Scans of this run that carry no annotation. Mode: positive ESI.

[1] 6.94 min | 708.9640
* 131.0749: 7
* 133.0830: 9
* 195.1295: 7
* 240.8744: 7
* 283.2639: 92
* 284.2641: 29
* 311.2995: 11
* 365.1316: 14
* 366.1460: 7
* 481.2706: 8
* 649.6240: 7
* 655.3678: 13
* 696.4830: 7
* 697.4374: 19
* 697.9366: 8
* 704.4587: 7
* 705.5198: 7
* 705.8076: 12
* 705.9504: 100
* 706.4526: 60
* 706.6744: 7
* 706.9540: 54

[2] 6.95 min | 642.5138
* 95.0512: 10
* 133.0855: 22
* 168.1056: 10
* 177.1108: 16
* 199.1267: 10
* 215.0979: 12
* 255.2318: 100
* 256.2348: 31
* 265.2456: 14
* 283.2622: 60
* 284.2691: 29
* 285.2800: 15
* 365.1477: 10
* 375.7086: 11
* 459.2877: 14
* 558.8605: 10
* 625.4520: 23
* 626.4634: 17
* 631.4021: 20
* 632.4124: 14
* 639.3707: 17
* 639.8956: 11

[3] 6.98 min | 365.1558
* 146.1024: 72
* 146.9954: 100
* 150.9702: 49
* 153.9726: 49
* 170.1066: 49
* 220.2220: 49
* 240.1958: 51
* 243.0982: 59
* 251.0433: 87
* 266.0166: 54
* 281.8692: 56
* 285.2841: 51
* 330.6992: 100

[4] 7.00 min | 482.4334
* 89.0604: 6
* 133.0844: 20
* 141.1109: 6
* 177.1108: 19
* 183.2074: 8
* 221.1385: 6
* 223.0457: 3
* 227.2372: 7
* 232.1424: 4
* 265.1596: 3
* 271.2617: 11
* 272.2645: 4
* 283.1749: 41
* 284.1814: 5
* 315.2891: 9
* 324.8611: 4
* 359.3129: 5
* 465.3792: 100
* 465.4897: 4
* 466.1903: 4
* 466.3822: 20
* 467.3827: 6

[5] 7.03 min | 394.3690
* 113.1338: 6
* 129.0682: 6
* 131.0863: 8
* 133.0844: 10
* 151.0963: 11
* 173.1331: 6
* 177.1111: 12
* 177.1151: 13
* 195.1205: 66
* 195.1572: 8
* 196.1243: 12
* 212.8499: 7
* 245.1918: 6
* 271.2598: 6
* 272.2660: 6
* 290.2759: 6
* 324.9221: 9
* 331.2095: 7
* 333.2992: 12
* 377.3278: 100
* 378.3304: 26
* 379.3385: 8

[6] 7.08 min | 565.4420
* 102.0668: 36
* 133.0873: 40
* 166.1239: 20
* 177.1127: 34
* 254.1540: 23
* 270.1573: 25
* 283.2543: 21
* 306.1638: 20
* 349.7781: 40
* 465.3749: 22
* 515.8330: 21
* 519.0712: 23
* 554.8302: 22
* 556.8940: 100
* 557.4002: 46
* 557.8983: 59
* 558.4052: 21
* 559.3673: 48
* 559.8817: 27
* 560.3635: 21
* 561.0997: 21
* 562.6596: 21

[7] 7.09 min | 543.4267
* 100.0482: 10
* 124.0818: 18
* 133.0847: 19
* 155.0996: 19
* 177.1058: 20
* 199.1256: 9
* 221.1346: 12
* 243.1476: 10
* 274.1785: 9
* 305.7570: 9
* 371.7918: 12
* 457.0236: 9
* 477.8134: 13
* 481.2659: 10
* 494.8478: 10
* 534.8838: 39
* 535.3877: 100
* 535.8795: 36
* 536.4035: 16
* 537.3579: 17
* 538.3662: 15
* 541.4574: 11

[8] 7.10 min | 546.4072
* 161.1242: 10
* 186.1182: 9
* 222.1380: 11
* 241.2540: 13
* 283.2729: 11
* 284.7203: 10
* 293.0124: 9
* 436.7766: 10
* 534.8802: 34
* 535.3837: 59
* 535.8851: 30
* 536.9009: 15
* 537.3555: 19
* 537.8710: 17
* 539.3776: 10
* 543.3300: 19
* 543.3973: 79
* 543.6664: 12
* 543.8998: 100
* 544.1246: 11
* 544.3957: 27
* 544.9013: 25

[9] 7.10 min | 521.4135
* 107.0842: 14
* 124.0782: 13
* 133.0857: 21
* 177.1119: 21
* 270.7033: 12
* 276.1556: 24
* 343.1688: 12
* 369.1284: 15
* 373.8571: 13
* 406.2520: 12
* 414.7579: 12
* 414.7878: 15
* 428.2969: 12
* 476.0116: 12
* 483.8820: 14
* 503.3207: 12
* 512.8696: 100
* 513.3708: 54
* 513.8752: 19
* 514.3737: 16
* 515.3497: 79
* 515.8516: 23

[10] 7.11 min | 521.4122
* 102.0679: 7
* 133.0849: 20
* 155.1070: 8
* 175.1032: 7
* 177.1124: 8
* 195.1321: 7
* 243.1586: 12
* 285.2819: 9
* 287.1711: 7
* 406.2577: 11
* 417.7400: 11
* 470.3418: 8
* 473.3552: 8
* 475.8058: 11
* 512.8730: 100
* 513.3718: 56
* 513.8763: 24
* 515.3499: 24
* 515.8481: 20
* 516.3615: 9
* 517.3361: 8
* 519.3057: 19

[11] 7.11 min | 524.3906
* 133.0846: 27
* 144.0812: 12
* 177.1168: 12
* 210.1175: 12
* 221.1372: 21
* 243.1816: 13
* 265.1636: 18
* 276.1566: 12
* 285.2823: 14
* 299.2011: 13
* 305.1593: 12
* 342.7085: 13
* 377.2155: 16
* 383.7260: 13
* 512.8694: 38
* 513.3724: 54
* 513.8732: 31
* 515.3531: 36
* 515.8500: 19
* 521.3805: 100
* 521.8851: 88
* 522.3871: 51

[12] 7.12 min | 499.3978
* 129.9822: 7
* 133.0849: 18
* 177.1071: 13
* 264.1974: 7
* 295.6797: 7
* 320.1765: 7
* 327.7542: 11
* 328.2309: 8
* 333.1841: 10
* 337.1151: 7
* 340.2177: 7
* 368.0901: 7
* 385.2461: 8
* 392.7393: 9
* 395.2251: 10
* 454.8160: 8
* 482.3656: 7
* 490.8569: 100
* 491.3592: 59
* 491.8642: 16
* 493.3340: 21
* 493.8331: 11

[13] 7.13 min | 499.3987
* 177.1111: 7
* 221.1358: 9
* 285.2740: 8
* 333.1891: 6
* 350.2858: 6
* 377.2140: 8
* 384.2393: 7
* 392.7443: 13
* 393.2514: 6
* 439.8219: 7
* 448.8358: 8
* 450.8152: 8
* 453.2910: 5
* 490.8583: 100
* 491.3584: 56
* 491.5394: 5
* 491.8653: 16
* 492.3660: 14
* 493.3358: 23
* 493.8352: 20
* 494.3395: 6
* 497.3535: 6

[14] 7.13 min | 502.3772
* 102.0628: 12
* 133.0848: 34
* 177.1119: 21
* 192.0120: 12
* 199.1232: 28
* 222.1380: 12
* 265.1631: 23
* 276.1573: 19
* 287.1795: 15
* 333.1843: 13
* 384.2422: 24
* 392.7515: 13
* 451.2953: 17
* 490.8551: 100
* 491.3583: 87
* 491.8587: 32
* 493.3384: 64
* 493.8387: 52
* 499.3676: 97
* 499.8713: 61
* 500.3746: 19
* 500.8745: 19

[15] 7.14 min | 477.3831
* 113.0618: 4
* 117.0969: 4
* 124.0782: 4
* 133.0874: 21
* 135.1162: 6
* 155.0972: 4
* 333.1820: 7
* 352.2553: 5
* 362.7182: 5
* 373.2179: 6
* 384.6788: 5
* 426.2686: 5
* 428.8063: 7
* 431.2792: 9
* 460.3183: 7
* 460.8352: 8
* 468.8444: 100
* 469.3431: 38
* 469.8452: 19
* 471.3216: 32
* 471.8269: 27
* 472.8331: 5

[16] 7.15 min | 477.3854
* 111.0708: 6
* 124.0803: 7
* 133.0845: 25
* 188.1010: 6
* 199.9269: 6
* 210.1168: 10
* 265.1669: 6
* 287.1744: 6
* 329.3046: 7
* 362.2211: 13
* 370.7346: 19
* 373.2083: 13
* 377.2089: 7
* 460.3274: 8
* 468.8453: 100
* 469.3443: 61
* 469.4188: 6
* 469.8479: 41
* 470.8450: 6
* 471.3231: 33
* 471.8220: 41
* 472.3292: 15

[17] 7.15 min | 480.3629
* 133.0865: 20
* 155.0946: 11
* 177.1118: 24
* 188.0980: 11
* 199.1209: 18
* 233.1338: 10
* 318.2158: 11
* 362.7220: 24
* 370.7303: 15
* 373.7173: 13
* 429.2990: 16
* 431.2813: 15
* 468.8471: 73
* 469.3472: 63
* 469.8472: 16
* 470.3509: 13
* 471.3242: 100
* 471.8310: 35
* 472.3282: 19
* 477.3580: 27
* 477.8582: 19
* 478.3578: 18

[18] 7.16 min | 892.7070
* 111.1148: 38
* 133.0842: 89
* 159.1041: 39
* 177.1258: 46
* 210.0916: 41
* 249.1739: 48
* 283.1457: 39
* 404.2548: 38
* 427.2017: 82
* 441.2697: 59
* 493.5379: 45
* 525.3095: 38
* 569.3120: 38
* 577.0778: 41
* 667.0590: 38
* 726.4201: 39
* 795.5429: 80
* 821.9770: 41
* 875.0128: 41
* 875.6346: 96
* 876.6322: 100
* 885.5729: 64

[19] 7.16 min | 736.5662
* 106.0355: 48
* 117.0904: 70
* 131.0679: 45
* 133.0831: 95
* 167.0811: 52
* 283.2614: 100
* 309.2708: 45
* 311.2932: 64
* 312.2971: 84
* 346.7727: 45
* 389.2485: 68
* 391.2182: 52
* 438.1347: 48
* 471.2519: 45
* 533.9151: 52
* 602.3463: 50
* 722.4495: 55
* 729.1448: 45
* 732.5797: 57
* 733.5688: 66
* 734.5878: 64
* 734.9893: 55

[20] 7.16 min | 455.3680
* 111.1148: 7
* 133.0833: 11
* 157.0817: 12
* 210.1095: 6
* 217.1072: 10
* 243.1537: 8
* 251.0762: 6
* 340.2012: 12
* 348.7206: 16
* 349.2202: 11
* 351.2020: 14
* 374.7802: 7
* 402.8010: 6
* 437.2404: 7
* 438.3183: 11
* 446.8318: 100
* 447.3344: 43
* 447.8350: 20
* 448.3378: 7
* 449.3076: 64
* 449.8113: 28
* 450.3163: 6

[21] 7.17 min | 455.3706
* 102.0621: 6
* 133.0863: 16
* 276.1507: 6
* 285.2807: 8
* 296.1824: 10
* 317.0748: 7
* 317.7159: 6
* 319.2380: 7
* 340.2056: 15
* 341.2085: 8
* 348.7237: 21
* 349.7372: 7
* 349.7856: 7
* 351.1978: 15
* 383.2450: 10
* 446.8310: 100
* 447.3344: 33
* 447.8340: 49
* 449.3106: 76
* 449.8115: 38
* 450.3148: 12
* 453.3180: 7

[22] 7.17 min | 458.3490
* 111.0456: 12
* 123.1144: 12
* 340.2087: 13
* 340.7092: 18
* 350.7754: 12
* 351.2006: 37
* 351.6986: 24
* 365.2121: 12
* 391.1902: 11
* 417.6595: 11
* 433.3124: 12
* 438.8128: 16
* 446.8308: 60
* 447.3301: 69
* 447.8291: 31
* 448.8320: 13
* 449.3096: 100
* 449.8094: 39
* 450.3077: 34
* 455.3381: 27
* 455.8451: 23
* 456.8408: 11

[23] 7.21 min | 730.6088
* 115.1105: 44
* 117.0907: 16
* 173.1532: 97
* 174.1566: 25
* 175.1330: 25
* 231.1978: 100
* 283.2637: 29
* 289.2394: 30
* 290.2395: 22
* 344.4258: 20
* 369.7933: 16
* 372.2404: 16
* 375.1999: 20
* 405.3148: 24
* 463.3597: 19
* 523.2468: 16
* 548.8287: 16
* 636.0388: 15
* 649.3600: 16
* 713.5422: 54
* 714.5483: 46
* 727.4708: 21

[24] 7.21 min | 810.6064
* 131.0680: 37
* 133.0878: 100
* 289.1556: 35
* 309.1908: 35
* 311.2961: 100
* 312.3021: 58
* 326.8276: 42
* 391.1868: 35
* 447.1025: 34
* 475.1227: 42
* 547.2993: 40
* 708.7548: 37
* 727.4708: 37
* 756.4916: 35
* 766.4546: 35
* 799.4958: 68
* 805.9816: 37
* 806.6052: 75
* 807.6144: 57
* 808.0117: 58
* 808.5176: 37
* 808.9852: 55

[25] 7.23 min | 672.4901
* 95.0513: 5
* 113.0598: 5
* 133.0856: 12
* 177.1107: 6
* 241.1337: 5
* 274.1360: 5
* 283.2634: 100
* 284.2654: 23
* 311.2979: 39
* 335.2562: 6
* 355.2133: 6
* 403.2805: 5
* 552.3094: 6
* 631.6696: 5
* 643.0029: 5
* 663.7467: 5
* 664.4377: 5
* 666.4078: 8
* 669.4366: 14
* 669.8612: 6
* 670.1185: 5
* 670.4479: 10

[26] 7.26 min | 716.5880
* 146.0953: 9
* 166.0882: 9
* 177.1098: 23
* 188.0981: 9
* 190.1213: 9
* 261.1396: 10
* 283.2646: 12
* 308.2094: 9
* 310.0656: 9
* 311.2950: 28
* 330.3091: 12
* 365.1330: 10
* 503.3026: 11
* 560.3514: 10
* 613.3385: 10
* 660.4520: 11
* 699.5273: 100
* 700.5296: 23
* 701.5312: 13
* 708.9842: 22
* 709.4752: 16
* 709.7612: 10

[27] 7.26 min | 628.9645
* 111.0429: 4
* 133.0844: 14
* 177.1111: 7
* 283.2635: 100
* 284.2647: 18
* 311.2971: 5
* 375.2076: 4
* 415.2376: 4
* 463.2468: 4
* 569.3081: 4
* 611.4779: 5
* 619.9149: 11
* 620.4133: 12
* 620.9175: 4
* 622.8960: 4
* 626.0892: 4
* 627.0575: 4

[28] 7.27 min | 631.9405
* 111.1175: 5
* 133.0853: 19
* 177.1085: 11
* 283.2635: 100
* 284.2660: 26
* 311.2955: 11
* 479.2477: 4
* 481.2621: 5
* 525.2892: 5
* 611.4754: 6
* 619.9120: 5
* 620.4056: 11
* 622.3945: 5
* 622.8976: 6
* 627.0707: 7
* 627.4059: 6
* 628.4271: 52
* 628.5007: 66
* 628.9290: 41
* 629.4284: 28
* 629.5021: 47
* 629.9288: 8

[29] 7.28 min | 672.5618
* 133.0847: 46
* 177.1127: 60
* 197.2254: 21
* 244.1564: 17
* 265.1725: 19
* 266.1693: 17
* 283.2630: 25
* 284.2675: 19
* 285.2787: 24
* 294.0890: 16
* 311.2956: 75
* 312.2971: 25
* 329.3078: 18
* 373.3366: 22
* 408.2625: 19
* 441.2693: 25
* 459.2823: 28
* 640.8671: 17
* 655.5001: 100
* 656.5019: 47
* 665.9514: 25
* 669.7524: 17

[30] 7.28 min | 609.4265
* 133.0860: 5
* 283.2630: 100
* 284.2670: 20
* 285.2692: 3
* 597.9019: 9
* 598.3981: 9
* 600.3715: 4
* 600.8813: 5
* 606.4154: 35
* 606.9163: 45
* 607.4192: 20
* 607.9183: 6

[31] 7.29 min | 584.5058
* 133.0854: 9
* 177.1119: 10
* 221.1385: 4
* 283.2631: 100
* 284.2671: 23
* 285.2778: 5
* 307.1738: 4
* 329.3055: 4
* 371.2263: 4
* 567.4465: 18
* 568.4477: 7
* 575.8873: 11
* 576.3903: 10
* 576.8915: 4
* 578.3676: 6
* 578.8680: 3

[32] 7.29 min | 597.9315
* 100.0026: 7
* 133.0832: 10
* 146.1122: 7
* 221.1437: 10
* 229.1864: 7
* 283.2640: 100
* 284.2668: 23
* 285.2757: 9
* 311.2955: 20
* 385.8498: 7
* 479.3318: 8
* 491.1122: 7
* 496.8212: 7
* 526.0206: 7
* 549.3232: 7
* 581.3849: 7
* 586.3535: 12
* 594.8686: 11
* 595.0302: 7
* 595.3690: 10
* 595.6321: 7
* 596.3893: 12

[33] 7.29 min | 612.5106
* 133.0869: 11
* 177.1112: 32
* 200.1043: 8
* 221.1379: 13
* 251.0702: 10
* 269.2433: 8
* 283.2637: 100
* 284.2661: 30
* 311.2925: 10
* 312.3033: 12
* 333.9507: 9
* 344.2159: 10
* 391.1955: 8
* 415.2603: 16
* 597.3364: 8
* 600.3810: 8
* 600.8776: 9
* 601.8743: 8
* 608.8903: 18
* 609.3944: 36
* 609.8884: 17
* 610.9016: 10

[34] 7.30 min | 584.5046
* 133.0851: 10
* 177.1120: 7
* 221.1390: 3
* 283.2633: 100
* 284.2658: 18
* 285.2776: 5
* 329.3079: 4
* 371.2275: 6
* 567.4460: 32
* 568.4493: 11
* 575.8867: 7
* 576.3887: 3
* 578.3625: 6
* 578.8643: 4

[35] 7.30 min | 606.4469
* 133.0856: 15
* 140.0670: 5
* 164.1032: 5
* 241.1521: 5
* 243.1219: 6
* 283.2621: 100
* 284.2674: 13
* 285.2703: 5
* 311.2893: 8
* 385.1859: 4
* 479.2401: 7
* 592.7240: 5
* 597.7152: 10
* 597.8963: 14
* 598.3994: 10
* 598.9065: 6
* 599.7057: 6
* 600.0378: 8
* 600.3879: 6
* 603.3489: 5
* 603.4134: 11
* 603.7234: 7

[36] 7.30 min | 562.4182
* 129.0509: 3
* 133.0873: 5
* 175.0954: 4
* 177.1100: 3
* 283.2628: 100
* 284.2657: 32
* 285.2719: 3
* 311.2899: 4
* 553.8752: 36
* 554.3787: 19
* 554.8773: 6
* 556.3491: 12
* 556.8489: 5
* 557.3579: 4

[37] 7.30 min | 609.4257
* 102.0689: 10
* 133.0870: 11
* 224.1725: 5
* 234.8919: 5
* 283.2626: 100
* 284.2679: 21
* 285.2730: 7
* 415.2699: 6
* 479.2501: 7
* 505.2854: 5
* 576.8871: 5
* 590.4367: 7
* 597.9041: 19
* 598.9069: 7
* 600.3779: 8
* 600.8876: 11
* 605.7249: 7
* 606.4137: 44
* 606.7012: 9
* 606.9177: 54
* 607.4147: 26
* 607.9134: 6

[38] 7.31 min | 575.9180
* 203.0624: 5
* 283.2635: 100
* 284.2660: 10
* 285.2675: 9
* 311.2896: 8
* 312.2926: 9
* 329.1935: 8
* 382.2572: 5
* 436.2393: 6
* 511.2827: 5
* 543.3952: 5
* 567.3714: 7
* 568.3672: 13
* 570.0239: 6
* 570.6771: 7
* 571.0238: 6
* 572.8522: 17
* 573.3508: 18
* 573.3986: 7
* 573.8556: 6
* 574.3528: 5
* 574.3681: 14

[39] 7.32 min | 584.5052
* 133.0858: 13
* 177.1124: 12
* 178.1170: 3
* 221.1361: 7
* 265.1647: 3
* 283.2625: 100
* 284.2675: 17
* 285.2785: 6
* 329.3045: 4
* 371.2279: 6
* 567.4466: 37
* 568.4453: 16
* 569.4527: 6
* 575.8884: 10
* 576.3906: 5
* 578.3634: 8
* 578.8668: 5

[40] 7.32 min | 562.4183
* 283.2627: 100
* 284.2659: 22
* 553.8756: 24
* 554.3752: 10
* 554.8793: 5
* 556.3527: 9
* 556.8524: 3

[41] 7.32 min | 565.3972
* 133.0858: 8
* 283.2632: 100
* 284.2664: 36
* 285.2681: 6
* 553.8739: 19
* 554.3752: 11
* 554.8791: 9
* 555.3857: 4
* 555.8873: 4
* 556.3502: 14
* 556.8552: 7
* 557.3564: 3
* 557.8599: 3
* 562.3870: 42
* 562.8889: 49
* 563.3909: 22
* 563.8900: 9

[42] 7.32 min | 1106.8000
* 133.0861: 6
* 155.0674: 4
* 283.2629: 100
* 284.2656: 12
* 285.2743: 3
* 308.9915: 4
* 471.2299: 3
* 1050.7012: 3
* 1089.7349: 4
* 1090.7180: 3

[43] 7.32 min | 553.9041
* 111.0393: 5
* 111.1148: 6
* 133.0842: 11
* 175.0979: 5
* 177.1104: 6
* 283.2644: 100
* 284.2672: 29
* 285.2640: 15
* 313.7240: 7
* 360.2328: 5
* 368.1549: 6
* 481.2744: 6
* 520.3129: 6
* 537.9838: 5
* 539.1327: 5
* 542.3311: 6
* 543.3371: 5
* 545.3577: 12
* 550.8481: 14
* 551.3321: 6
* 551.8988: 6
* 552.3412: 11

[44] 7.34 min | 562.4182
* 111.0416: 4
* 131.0713: 4
* 143.0690: 4
* 261.1323: 4
* 283.2644: 100
* 284.2666: 23
* 285.2733: 4
* 311.2943: 5
* 431.7087: 4
* 503.2768: 4
* 507.2810: 6
* 510.4878: 4
* 531.8690: 7
* 535.3226: 4
* 553.8781: 32
* 554.3723: 16
* 554.8813: 6
* 555.8944: 4
* 556.3517: 8
* 556.8563: 8
* 557.3448: 4
* 557.8745: 5

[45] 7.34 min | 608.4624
* 102.0690: 5
* 117.0863: 5
* 124.0761: 6
* 133.0858: 20
* 273.1724: 5
* 283.2625: 100
* 284.2673: 19
* 298.6756: 6
* 310.3145: 5
* 311.2945: 7
* 523.3000: 5
* 533.4245: 7
* 584.8082: 5
* 599.3793: 5
* 599.9158: 9
* 600.8112: 6
* 602.8970: 8
* 605.3787: 9
* 605.7216: 7
* 606.0572: 9
* 606.4164: 6
* 606.9149: 6

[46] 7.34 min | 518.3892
* 133.0865: 4
* 155.0676: 4
* 283.2635: 100
* 284.2648: 30
* 285.2680: 6
* 287.1446: 4
* 315.6855: 3
* 337.6962: 4
* 391.1941: 4
* 509.8480: 39
* 510.3504: 23
* 510.8506: 9
* 512.3229: 23
* 512.8269: 11
* 513.3365: 7

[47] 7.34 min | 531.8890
* 129.9892: 5
* 142.1217: 5
* 144.0791: 6
* 155.1815: 5
* 239.2297: 4
* 281.1724: 4
* 283.2635: 100
* 284.2694: 33
* 285.2722: 6
* 391.2739: 5
* 437.2245: 5
* 452.4030: 8
* 466.9380: 6
* 518.5602: 5
* 520.3018: 6
* 523.3248: 6
* 526.3192: 6
* 528.8300: 14
* 529.3244: 14
* 529.6567: 6
* 529.7970: 6
* 529.8694: 6

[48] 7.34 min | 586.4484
* 133.0871: 11
* 134.0882: 4
* 177.1117: 6
* 221.1429: 4
* 283.2631: 100
* 284.2656: 21
* 285.2641: 5
* 311.2941: 7
* 577.3845: 4
* 577.9052: 9
* 578.4019: 10
* 578.9045: 4
* 580.3818: 6
* 580.8834: 7
* 583.0306: 3
* 583.5924: 3
* 584.3966: 8
* 584.4692: 8
* 584.8965: 5

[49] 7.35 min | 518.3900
* 133.0854: 3
* 155.0692: 3
* 283.2635: 100
* 284.2671: 16
* 285.2663: 5
* 509.8489: 43
* 510.3519: 19
* 510.8541: 12
* 511.3498: 5
* 512.3254: 29
* 512.8273: 14
* 513.3342: 5

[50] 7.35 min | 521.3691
* 99.0440: 4
* 109.1018: 4
* 133.0874: 5
* 155.0714: 3
* 283.2641: 100
* 284.2658: 36
* 285.2672: 4
* 391.1923: 5
* 393.2109: 4
* 509.8491: 20
* 510.3483: 21
* 510.8517: 6
* 511.3467: 4
* 512.3274: 31
* 512.8286: 18
* 513.3312: 7
* 513.8353: 5
* 518.3629: 23
* 518.8621: 26
* 518.9318: 4
* 519.3640: 10

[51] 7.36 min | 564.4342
* 133.0868: 9
* 177.1105: 3
* 283.2641: 100
* 284.2677: 25
* 285.2727: 4
* 333.1812: 3
* 554.3677: 5
* 555.8899: 19
* 556.3904: 14
* 556.8914: 7
* 558.3692: 8
* 558.8773: 4
* 562.3829: 5
* 562.8903: 4

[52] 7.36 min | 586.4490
* 133.0870: 21
* 134.0946: 5
* 155.0752: 5
* 177.1153: 7
* 248.0553: 5
* 283.2629: 100
* 284.2667: 21
* 311.2952: 9
* 377.2189: 7
* 378.8913: 4
* 461.2931: 5
* 531.2963: 6
* 545.8431: 4
* 575.7139: 5
* 577.9083: 19
* 578.4044: 7
* 578.8951: 16
* 582.0568: 5
* 583.3810: 11
* 583.8956: 8
* 584.3988: 8
* 584.4772: 7

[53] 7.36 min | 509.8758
* 97.1014: 8
* 153.0024: 8
* 239.2371: 9
* 241.1402: 8
* 280.8959: 9
* 283.2643: 100
* 284.2689: 28
* 285.2740: 11
* 314.7986: 9
* 339.0898: 14
* 371.7465: 9
* 390.7394: 9
* 392.7502: 8
* 393.2557: 8
* 441.8305: 8
* 479.3452: 8
* 498.8090: 9
* 499.3023: 9
* 501.3282: 12
* 501.8272: 8
* 507.2959: 10
* 508.2753: 8

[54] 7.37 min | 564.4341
* 133.0844: 15
* 283.2635: 100
* 284.2667: 19
* 285.2677: 9
* 555.8900: 32
* 556.3927: 14
* 556.8869: 3
* 557.3808: 3
* 558.3675: 7
* 558.8722: 12
* 559.3730: 4
* 562.3813: 6
* 562.8835: 6

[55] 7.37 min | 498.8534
* 133.0847: 7
* 155.0751: 4
* 239.2401: 4
* 243.1292: 5
* 283.2640: 100
* 284.2678: 25
* 285.2677: 4
* 347.1650: 4
* 349.1758: 4
* 463.2720: 3
* 479.3905: 6
* 487.8343: 30
* 488.3374: 20
* 488.8425: 6
* 490.3149: 23
* 490.8134: 25
* 490.8780: 4
* 491.8124: 5
* 496.3483: 21
* 496.4229: 16
* 496.8530: 13
* 497.3462: 9

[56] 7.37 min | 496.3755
* 105.0308: 7
* 216.0848: 5
* 239.2419: 5
* 263.1529: 5
* 274.1439: 5
* 283.2633: 100
* 284.2674: 21
* 360.2108: 5
* 369.7250: 5
* 393.2624: 7
* 397.2625: 5
* 413.3259: 7
* 479.3940: 17
* 486.9620: 5
* 487.8375: 42
* 488.3381: 36
* 488.8419: 10
* 489.3577: 5
* 490.3132: 46
* 490.8156: 15
* 491.3176: 10
* 491.7823: 5

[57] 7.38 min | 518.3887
* 117.1013: 5
* 210.1120: 6
* 221.1349: 4
* 251.8711: 5
* 263.1453: 5
* 283.2635: 100
* 284.2661: 26
* 293.0910: 4
* 295.6903: 5
* 324.3026: 4
* 384.2465: 4
* 392.8130: 5
* 504.8703: 5
* 507.3079: 5
* 509.8484: 22
* 510.3537: 7
* 511.8669: 24
* 512.3597: 21
* 512.8307: 7
* 512.8687: 12
* 513.3340: 9
* 513.7226: 5

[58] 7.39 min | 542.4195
* 133.0865: 8
* 283.2638: 100
* 284.2662: 21
* 415.3093: 3
* 533.8770: 44
* 534.3796: 13
* 534.8809: 5
* 536.3549: 14
* 536.8544: 6
* 537.3640: 4

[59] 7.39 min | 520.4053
* 133.0856: 6
* 177.1142: 3
* 283.2635: 100
* 284.2653: 22
* 511.8621: 34
* 512.3663: 13
* 512.8684: 5
* 514.3392: 17
* 514.8448: 9

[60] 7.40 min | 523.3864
* 133.0844: 4
* 177.1138: 3
* 283.2635: 100
* 284.2663: 24
* 511.8643: 18
* 512.3654: 14
* 512.8659: 5
* 513.3716: 3
* 514.3414: 20
* 514.8412: 11
* 520.3763: 30
* 520.8777: 26
* 521.3815: 10
* 521.8788: 3

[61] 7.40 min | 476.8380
* 130.0072: 9
* 142.1145: 8
* 219.0818: 8
* 252.1265: 9
* 277.0965: 8
* 283.2623: 100
* 284.2687: 21
* 289.1693: 9
* 349.7374: 8
* 391.2027: 8
* 391.2695: 8
* 465.8152: 17
* 466.3282: 15
* 466.7657: 9
* 466.8241: 8
* 467.3334: 9
* 468.3021: 13
* 468.8009: 15
* 469.3003: 21
* 474.8354: 8
* 475.0362: 9
* 475.3373: 13

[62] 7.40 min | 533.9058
* 109.0684: 11
* 133.0867: 20
* 135.1139: 9
* 221.1465: 9
* 241.1367: 9
* 282.2834: 11
* 283.2624: 100
* 284.2682: 18
* 328.1662: 10
* 337.2502: 8
* 339.7193: 10
* 348.7751: 10
* 359.2502: 9
* 384.2032: 11
* 476.7668: 10
* 503.3878: 9
* 522.7787: 9
* 529.9582: 9
* 530.8369: 26
* 531.3428: 43
* 531.8468: 22
* 532.2996: 11

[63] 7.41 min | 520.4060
* 133.0864: 3
* 283.2631: 100
* 284.2671: 17
* 511.8640: 34
* 512.3646: 25
* 512.8669: 7
* 514.3431: 21
* 514.8434: 7
* 515.3463: 4

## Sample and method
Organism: Homo sapiens
MS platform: maXis
Material: skin swab
Study: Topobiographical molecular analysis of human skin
